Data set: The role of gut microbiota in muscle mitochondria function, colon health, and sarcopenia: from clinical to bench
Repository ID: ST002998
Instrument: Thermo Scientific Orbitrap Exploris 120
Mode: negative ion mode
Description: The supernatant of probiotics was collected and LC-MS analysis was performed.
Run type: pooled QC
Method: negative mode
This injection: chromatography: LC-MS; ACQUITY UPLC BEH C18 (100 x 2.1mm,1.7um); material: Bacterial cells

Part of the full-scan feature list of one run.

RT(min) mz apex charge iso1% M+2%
0.24 229.1 1.4e7 - - -
0.24 143.0 5.8e6 - - -
0.24 203.0 4.8e6 - - -
0.25 265.1 6.9e7 1 12 3
0.25 293.2 2.0e7 - - -
0.25 293.0 9.2e6 - - -
0.25 215.1 6.1e6 - - -
0.26 187.0 9.8e8 1 7 1
0.26 186.0 2.5e8 - - -
0.26 325.2 1.6e8 1 19 4
0.26 339.2 1.2e8 1 22 4
0.26 115.0 9.6e6 - - -
0.26 245.1 5.4e6 1 12 -
0.26 259.1 5.3e6 - - -
0.27 311.2 1.5e8 1 18 -
0.27 297.1 6.3e7 1 17 -
0.27 231.1 2.7e7 1 8 -
0.27 309.0 1.0e7 - - -
0.27 230.1 6.1e6 - - -
0.28 165.0 1.1e8 1 10 7
0.28 313.1 9.7e7 1 20 13
0.28 91.0 3.2e7 - - -
0.28 431.0 3.6e6 - - -
0.28 375.0 3.2e6 - - -
0.28 357.0 3.1e6 - - -
0.29 239.1 1.6e8 1 13 10
0.29 223.0 9.1e7 1 14 11
0.29 217.1 3.3e7 1 9 4
0.29 127.0 1.0e7 1 13 8
0.29 373.0 8.9e6 - - -
0.29 216.1 8.7e6 - - -
0.29 149.0 8.2e6 - - -
0.29 371.1 5.0e6 - - -
0.30 158.1 4.0e7 1 12 -
0.30 447.1 5.5e6 1 32 20
0.30 203.0 4.8e6 1 15 28
0.31 262.1 4.7e6 1 9 -
0.31 301.1 4.5e6 1 15 7
0.31 83.0 3.7e6 - - -
0.31 194.0 2.8e6 - - -
